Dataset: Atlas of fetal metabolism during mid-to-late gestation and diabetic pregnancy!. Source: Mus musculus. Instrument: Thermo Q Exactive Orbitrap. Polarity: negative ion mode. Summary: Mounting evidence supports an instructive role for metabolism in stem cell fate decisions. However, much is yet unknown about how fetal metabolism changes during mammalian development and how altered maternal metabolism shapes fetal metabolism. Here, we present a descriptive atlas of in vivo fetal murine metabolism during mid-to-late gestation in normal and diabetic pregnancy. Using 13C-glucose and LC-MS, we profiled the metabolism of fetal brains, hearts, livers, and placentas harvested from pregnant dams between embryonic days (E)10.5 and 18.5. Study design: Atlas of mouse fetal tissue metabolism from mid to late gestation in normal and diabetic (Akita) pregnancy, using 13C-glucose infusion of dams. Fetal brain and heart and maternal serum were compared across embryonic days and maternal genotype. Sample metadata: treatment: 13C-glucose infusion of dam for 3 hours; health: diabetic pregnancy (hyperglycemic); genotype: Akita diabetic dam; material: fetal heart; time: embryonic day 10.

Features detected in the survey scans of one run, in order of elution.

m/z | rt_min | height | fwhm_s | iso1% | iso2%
206.9827 | 15.93 | 8.3e4 | 20 | - | -
188.9264 | 15.93 | 8.2e4 | 20 | - | -
163.9929 | 15.93 | 8.0e4 | 20 | - | -
140.9321 | 15.93 | 7.3e4 | 21 | - | -
270.9784 | 15.93 | 7.2e4 | 20 | - | -
165.0134 | 15.93 | 7.1e4 | 24 | - | -
188.9496 | 15.93 | 6.2e4 | 20 | - | -
688.7632 | 15.93 | 5.2e4 | 21 | - | -
183.9829 | 15.93 | 5.1e4 | 20 | - | -
294.9594 | 15.93 | 4.9e4 | 17 | - | -
383.8883 | 15.93 | 4.8e4 | 17 | - | -
661.4467 | 15.93 | 4.3e4 | 14 | - | -
808.7545 | 15.93 | 4.3e4 | 14 | - | -
292.9084 | 15.93 | 4.1e4 | 48 | - | -
303.9092 | 15.93 | 3.8e4 | 24 | - | -
356.9032 | 15.98 | 2.8e5 | 20 | - | -
182.9875 | 15.98 | 2.4e5 | 27 | - | -
147.9615 | 15.98 | 2.4e5 | 24 | - | -
253.9266 | 15.98 | 2.3e5 | 20 | - | -
165.9722 | 15.98 | 2.1e5 | 24 | - | -
343.8957 | 15.98 | 2.0e5 | 20 | - | -
200.9564 | 15.98 | 1.8e5 | 34 | - | -
693.7600 | 15.98 | 1.4e5 | 17 | - | -
314.8993 | 15.98 | 1.4e5 | 34 | - | -
266.9287 | 15.98 | 1.3e5 | 27 | - | -
183.0240 | 15.98 | 1.3e5 | 24 | - | -
204.9696 | 15.98 | 1.2e5 | 24 | - | -
143.0313 | 15.98 | 1.2e5 | 31 | - | -
359.8911 | 15.98 | 1.2e5 | 17 | - | -
838.0556 | 15.98 | 1.1e5 | 20 | - | -
190.9539 | 15.98 | 1.1e5 | 24 | - | -
168.9718 | 15.98 | 1.0e5 | 24 | - | -
99.0413 | 15.98 | 1.0e5 | 31 | - | -
81.9896 | 15.98 | 1.0e5 | 31 | - | -
150.9611 | 15.98 | 9.6e4 | 24 | - | -
182.8978 | 15.98 | 8.7e4 | 66 | - | -
250.9392 | 15.98 | 8.6e4 | 17 | - | -
256.9261 | 15.98 | 8.5e4 | 20 | - | -
84.9893 | 15.98 | 8.5e4 | 38 | - | -
779.7285 | 15.98 | 8.4e4 | 20 | - | -
